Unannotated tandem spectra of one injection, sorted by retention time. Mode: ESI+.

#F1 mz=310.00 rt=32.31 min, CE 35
#m/z	I(rel)
175.07	3.0
177.00	5.9
180.18	2.3
201.98	9.0
204.08	18.2
208.15	5.2
209.12	6.5
210.09	2.4
211.10	3.6
224.89	2.3
239.99	2.9
244.06	29.7
245.07	5.3
246.06	55.4
247.06	7.7
268.04	50.6
282.02	100.0

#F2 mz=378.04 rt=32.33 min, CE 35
#m/z	I(rel)
309.96	100.0

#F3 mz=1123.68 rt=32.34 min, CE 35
#m/z	I(rel)
863.49	2.5
994.62	6.7
1037.62	3.9
1065.63	100.0
1066.62	4.4
1095.62	3.4
1105.64	24.6

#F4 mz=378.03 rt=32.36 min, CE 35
#m/z	I(rel)
309.95	100.0

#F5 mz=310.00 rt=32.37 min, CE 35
#m/z	I(rel)
174.99	2.5
177.08	7.1
201.99	9.5
204.07	18.1
208.09	4.5
209.11	5.4
211.07	3.5
240.00	2.8
244.03	26.7
245.25	6.6
246.05	55.6
247.13	7.4
267.99	53.2
282.00	100.0

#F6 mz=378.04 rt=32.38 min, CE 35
#m/z	I(rel)
309.95	100.0

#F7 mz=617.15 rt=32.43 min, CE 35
#m/z	I(rel)
309.14	5.3
331.12	100.0
471.12	26.8
589.20	7.8

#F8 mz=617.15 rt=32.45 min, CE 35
#m/z	I(rel)
309.10	5.5
331.13	100.0
471.19	24.2
589.17	6.4

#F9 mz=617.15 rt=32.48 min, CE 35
#m/z	I(rel)
309.04	6.2
331.12	100.0
471.22	25.9
589.23	6.8

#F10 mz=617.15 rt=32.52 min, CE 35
#m/z	I(rel)
309.02	6.3
331.14	100.0
471.14	24.3
589.18	6.0

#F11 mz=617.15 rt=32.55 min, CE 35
#m/z	I(rel)
309.03	5.1
331.12	100.0
471.13	25.8
589.17	6.2

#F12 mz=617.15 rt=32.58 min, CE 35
#m/z	I(rel)
309.06	5.1
331.12	100.0
471.12	25.7
589.16	6.5

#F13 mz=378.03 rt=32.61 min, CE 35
#m/z	I(rel)
309.97	100.0

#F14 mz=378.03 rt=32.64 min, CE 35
#m/z	I(rel)
309.99	100.0

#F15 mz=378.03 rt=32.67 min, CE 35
#m/z	I(rel)
310.02	100.0

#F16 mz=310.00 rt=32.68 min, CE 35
#m/z	I(rel)
175.00	2.4
176.99	4.4
180.09	2.1
202.04	8.2
203.94	17.1
208.07	4.6
209.12	5.7
210.10	2.8
211.16	3.6
225.02	2.2
239.96	2.9
244.06	27.8
245.30	7.6
246.09	54.1
247.08	8.8
267.97	51.6
282.02	100.0

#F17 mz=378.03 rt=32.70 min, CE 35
#m/z	I(rel)
309.95	100.0

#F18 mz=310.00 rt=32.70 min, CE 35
#m/z	I(rel)
175.11	3.0
177.08	5.5
180.10	2.7
202.10	10.4
203.99	19.0
208.14	5.1
209.11	6.2
210.09	2.8
211.11	2.5
240.02	3.3
244.06	28.2
245.08	6.7
246.06	57.9
247.10	8.0
267.94	52.7
282.02	100.0

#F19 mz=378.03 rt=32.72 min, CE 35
#m/z	I(rel)
309.96	100.0

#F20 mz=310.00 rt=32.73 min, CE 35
#m/z	I(rel)
174.96	3.0
177.06	5.6
180.06	2.1
202.01	9.5
204.04	18.7
208.05	4.2
209.09	5.9
210.19	3.0
211.20	2.7
240.01	2.2
244.07	27.0
245.02	6.5
246.02	54.6
247.06	8.5
267.95	51.5
282.07	100.0

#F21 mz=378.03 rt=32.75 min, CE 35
#m/z	I(rel)
309.95	100.0

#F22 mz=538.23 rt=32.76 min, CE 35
#m/z	I(rel)
340.98	12.6
357.41	15.2
407.95	14.3
435.18	38.2
442.59	12.8
476.46	13.9
480.94	14.1
481.68	11.3
482.40	12.4
485.20	13.8
492.93	14.5
494.20	45.8
508.27	97.7
514.86	10.9
520.27	100.0
521.06	30.9
529.51	69.1
530.43	16.5

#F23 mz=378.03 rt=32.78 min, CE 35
#m/z	I(rel)
309.99	100.0

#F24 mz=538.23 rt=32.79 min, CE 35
#m/z	I(rel)
341.13	13.5
376.25	25.4
395.12	12.7
435.29	25.8
463.29	11.5
472.40	10.5
476.36	41.5
481.33	30.3
490.21	11.8
491.79	20.1
492.48	10.8
494.30	23.8
503.95	15.8
508.24	78.3
510.38	11.9
520.36	100.0
521.35	31.3
529.71	15.4

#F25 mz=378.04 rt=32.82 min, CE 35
#m/z	I(rel)
309.98	100.0

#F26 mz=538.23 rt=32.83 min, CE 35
#m/z	I(rel)
203.29	15.7
311.32	12.3
341.16	18.0
376.36	12.0
395.67	9.6
418.97	11.4
425.81	9.7
476.32	34.3
481.56	15.7
484.97	10.2
494.29	79.2
506.18	8.7
508.24	53.7
509.22	9.4
510.07	20.6
520.37	100.0
521.44	14.1
529.33	25.1

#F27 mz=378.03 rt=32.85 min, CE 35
#m/z	I(rel)
309.97	100.0

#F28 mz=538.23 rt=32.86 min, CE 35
#m/z	I(rel)
175.23	4.3
234.85	6.3
282.17	4.8
341.09	4.1
376.69	6.8
395.19	9.4
397.24	4.4
470.15	6.8
476.28	27.7
480.53	6.5
481.59	15.1
494.39	100.0
508.25	30.6
514.46	9.6
520.30	91.7
521.33	10.5
529.04	13.4
529.79	19.7

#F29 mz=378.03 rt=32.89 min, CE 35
#m/z	I(rel)
309.98	100.0

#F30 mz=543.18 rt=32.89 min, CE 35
#m/z	I(rel)
175.14	3.7
184.12	10.2
185.12	6.2
201.08	3.4
203.07	44.9
211.06	100.0
251.25	4.3
279.14	8.0
309.16	22.7
311.20	34.6
323.12	12.3
333.17	67.4
341.23	6.9
345.09	78.8
363.09	81.6
365.13	68.3
483.23	4.6
525.27	7.1

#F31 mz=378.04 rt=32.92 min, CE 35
#m/z	I(rel)
309.96	100.0

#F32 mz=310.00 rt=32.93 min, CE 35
#m/z	I(rel)
175.07	3.4
177.03	5.4
180.18	2.8
202.09	8.8
203.99	18.7
208.07	4.8
209.10	5.9
210.09	2.6
211.16	2.9
225.02	2.6
240.12	2.8
244.04	28.9
245.24	7.7
246.06	54.9
247.17	8.2
267.91	50.5
282.02	100.0

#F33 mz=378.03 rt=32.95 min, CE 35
#m/z	I(rel)
309.97	100.0

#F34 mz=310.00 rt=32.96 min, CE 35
#m/z	I(rel)
175.08	3.2
177.06	6.3
180.09	2.5
202.05	10.9
203.99	18.8
208.19	5.6
209.17	5.6
210.05	2.6
211.13	3.0
224.99	2.1
240.01	3.6
244.04	29.5
245.20	7.0
246.07	54.6
247.07	7.7
267.94	52.6
282.01	100.0

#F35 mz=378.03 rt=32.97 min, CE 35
#m/z	I(rel)
309.97	100.0

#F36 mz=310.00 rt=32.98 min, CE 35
#m/z	I(rel)
175.04	2.7
176.96	6.2
202.06	8.7
203.96	19.1
208.10	4.7
209.12	6.0
210.11	2.8
211.15	2.9
239.98	3.2
244.05	28.3
245.08	5.4
246.08	56.8
247.08	7.9
267.91	50.4
282.01	100.0

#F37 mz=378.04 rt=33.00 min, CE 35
#m/z	I(rel)
309.96	100.0

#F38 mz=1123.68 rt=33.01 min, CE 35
#m/z	I(rel)
863.48	2.4
994.63	7.8
1037.66	3.4
1065.64	100.0
1066.61	3.6
1095.65	3.1
1105.65	23.3

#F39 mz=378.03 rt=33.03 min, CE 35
#m/z	I(rel)
309.97	100.0

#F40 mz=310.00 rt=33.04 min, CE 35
#m/z	I(rel)
174.97	3.2
177.01	6.0
180.08	2.3
201.99	8.6
204.04	17.6
208.09	5.4
209.08	6.2
210.06	2.3
211.08	3.0
240.01	2.9
244.06	28.7
245.22	8.0
246.05	57.0
247.06	8.3
268.00	52.7
282.01	100.0

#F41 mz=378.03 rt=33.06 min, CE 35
#m/z	I(rel)
310.01	100.0

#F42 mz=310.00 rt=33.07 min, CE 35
#m/z	I(rel)
174.99	2.9
177.08	5.6
180.13	2.3
202.04	9.2
204.00	20.4
208.11	4.9
209.12	5.9
210.08	2.5
211.09	3.0
239.99	3.3
244.07	29.0
245.21	7.4
246.06	60.2
247.12	6.3
267.94	54.8
281.99	100.0

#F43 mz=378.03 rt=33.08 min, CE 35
#m/z	I(rel)
310.01	100.0

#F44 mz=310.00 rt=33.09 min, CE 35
#m/z	I(rel)
174.94	2.5
177.05	5.5
180.09	2.5
201.97	9.2
203.98	19.3
208.08	4.8
209.07	6.1
210.08	2.7
211.13	3.4
239.96	2.8
244.04	27.6
245.20	6.7
246.05	52.0
247.05	7.3
267.93	49.7
281.98	100.0

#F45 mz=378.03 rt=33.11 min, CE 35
#m/z	I(rel)
309.95	100.0

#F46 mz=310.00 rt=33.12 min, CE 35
#m/z	I(rel)
175.00	3.3
177.06	5.5
180.12	2.3
201.98	9.3
203.94	20.6
208.09	5.2
209.12	6.8
210.11	2.9
211.07	3.5
224.97	2.4
239.97	3.4
244.07	29.2
245.20	9.6
246.07	58.4
247.16	10.0
267.93	54.8
281.33	7.5
282.04	100.0

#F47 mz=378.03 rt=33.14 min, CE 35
#m/z	I(rel)
309.98	100.0

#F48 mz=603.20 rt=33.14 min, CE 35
#m/z	I(rel)
185.16	9.7
309.20	36.0
339.17	9.3
423.37	2.2
439.19	2.2
440.33	14.8
441.22	100.0
480.32	2.6
571.16	2.3
572.22	17.5
573.23	10.5
588.24	7.2

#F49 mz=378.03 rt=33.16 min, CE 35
#m/z	I(rel)
309.97	100.0

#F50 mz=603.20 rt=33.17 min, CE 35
#m/z	I(rel)
185.07	17.6
287.20	2.6
309.09	62.1
339.18	12.8
425.17	2.5
439.18	4.9
440.71	57.1
441.32	100.0
480.17	3.3
481.96	2.2
521.61	3.9
572.18	31.7
573.27	18.1
588.27	10.7

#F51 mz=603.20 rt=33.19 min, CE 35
#m/z	I(rel)
185.06	8.8
287.15	2.2
309.15	38.4
339.17	11.2
439.15	2.0
441.03	100.0
572.23	18.0
573.28	12.7
588.19	7.9

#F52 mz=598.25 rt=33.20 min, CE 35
#m/z	I(rel)
205.11	24.7
265.03	100.0
365.38	11.5
386.20	15.9
401.07	70.6
418.68	23.1
502.73	7.7
543.60	7.7
549.64	12.0
552.22	12.1
555.09	10.1
567.27	9.5
571.02	19.4
573.94	7.6
579.40	11.0
580.32	25.2
582.32	12.6
584.12	10.8

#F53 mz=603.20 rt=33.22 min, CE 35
#m/z	I(rel)
185.10	11.1
309.13	35.1
339.15	7.3
439.25	3.0
440.32	14.1
441.15	100.0
572.12	20.4
573.16	12.9
588.26	6.3

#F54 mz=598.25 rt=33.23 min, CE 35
#m/z	I(rel)
205.19	21.9
234.79	18.7
264.85	100.0
265.46	12.6
351.40	11.8
388.26	10.0
400.93	38.7
415.46	11.0
418.72	18.3
511.64	14.6
517.33	11.7
541.90	16.2
552.64	14.6
568.01	10.2
571.28	13.7
579.44	12.2
580.32	37.7
589.06	10.8

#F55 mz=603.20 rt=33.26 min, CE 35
#m/z	I(rel)
185.05	12.3
309.12	35.1
339.15	9.7
441.06	100.0
480.11	2.0
572.23	18.1
573.31	11.2
588.19	4.8

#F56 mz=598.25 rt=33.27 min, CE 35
#m/z	I(rel)
205.17	70.6
235.01	19.7
265.00	100.0
317.23	19.7
365.37	23.8
387.15	22.2
397.35	25.6
401.15	46.8
419.12	19.7
537.47	26.9
540.22	29.2
549.00	30.8
550.25	18.3
552.25	27.7
555.20	18.7
576.78	30.0
580.27	29.8
584.37	17.1

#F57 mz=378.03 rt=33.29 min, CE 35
#m/z	I(rel)
309.98	100.0

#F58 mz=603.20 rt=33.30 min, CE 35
#m/z	I(rel)
185.10	9.7
309.12	30.4
339.18	10.6
441.07	100.0
572.25	19.6
573.27	9.9
588.25	5.5

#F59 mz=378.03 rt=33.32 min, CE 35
#m/z	I(rel)
309.98	100.0

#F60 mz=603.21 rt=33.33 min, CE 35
#m/z	I(rel)
185.05	14.2
287.06	2.5
309.17	43.2
339.17	8.5
440.25	15.5
441.18	100.0
480.75	3.2
543.27	3.5
544.99	2.4
572.12	19.0
573.19	13.8
588.30	5.8

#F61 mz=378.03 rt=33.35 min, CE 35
#m/z	I(rel)
309.99	100.0

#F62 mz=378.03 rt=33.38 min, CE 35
#m/z	I(rel)
310.00	100.0

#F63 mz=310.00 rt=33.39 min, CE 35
#m/z	I(rel)
175.06	2.8
177.00	5.6
180.08	2.5
202.00	10.1
203.99	18.6
208.10	5.1
209.10	6.0
210.13	2.7
211.19	3.0
225.07	2.0
240.00	2.8
244.07	28.5
245.07	6.4
246.06	57.6
247.17	8.5
267.90	55.1
281.98	100.0

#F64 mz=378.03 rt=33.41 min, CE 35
#m/z	I(rel)
309.99	100.0

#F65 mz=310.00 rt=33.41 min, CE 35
#m/z	I(rel)
175.08	3.0
177.07	5.3
180.09	2.2
202.00	9.5
204.00	19.2
208.06	4.8
209.07	5.6
210.08	3.0
211.13	3.5
240.05	2.4
244.06	28.1
245.21	7.8
246.07	53.5
247.15	8.3
267.91	50.9
281.98	100.0

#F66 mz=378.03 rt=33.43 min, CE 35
#m/z	I(rel)
309.98	100.0

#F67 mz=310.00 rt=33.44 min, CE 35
#m/z	I(rel)
175.07	2.2
177.06	5.4
180.14	2.1
202.03	8.9
204.02	19.1
208.06	4.8
209.09	6.3
210.11	2.4
211.12	3.0
240.05	3.1
244.06	26.6
245.08	5.4
246.06	58.3
247.05	8.5
267.92	54.3
282.00	100.0

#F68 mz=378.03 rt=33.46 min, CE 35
#m/z	I(rel)
309.98	100.0

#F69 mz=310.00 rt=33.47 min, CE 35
#m/z	I(rel)
175.08	2.7
177.09	5.5
180.02	2.7
202.00	9.1
203.98	19.9
208.08	5.7
209.13	6.9
210.22	2.7
211.18	2.5
240.07	2.8
244.06	29.7
245.18	6.6
246.06	55.4
247.14	9.3
267.92	55.8
282.02	100.0

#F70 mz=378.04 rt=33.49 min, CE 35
#m/z	I(rel)
309.97	100.0

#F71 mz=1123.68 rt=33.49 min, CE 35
#m/z	I(rel)
863.65	2.3
994.58	7.3
1037.66	3.8
1065.59	100.0
1066.65	2.9
1095.66	3.7
1105.68	25.3

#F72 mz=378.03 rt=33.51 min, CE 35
#m/z	I(rel)
309.97	100.0

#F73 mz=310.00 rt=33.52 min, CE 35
#m/z	I(rel)
175.09	3.2
177.09	5.3
180.05	2.5
202.11	9.8
204.03	17.8
208.11	4.1
209.12	6.5
210.16	2.7
211.07	3.2
240.06	3.1
244.05	28.6
245.11	5.2
246.08	56.1
247.15	8.6
267.93	52.0
282.02	100.0

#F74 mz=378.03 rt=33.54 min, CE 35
#m/z	I(rel)
309.98	100.0

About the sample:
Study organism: Hevea brasiliensis
Mass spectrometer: LTQ-FT (Thermo Fisher Scientific)
This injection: organism: Hevea brasiliensis; isolate: KDRI2022_MSR1_SSP002; tissue: leaf
Data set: Hevea brasiliensis leaf metabolite analysis
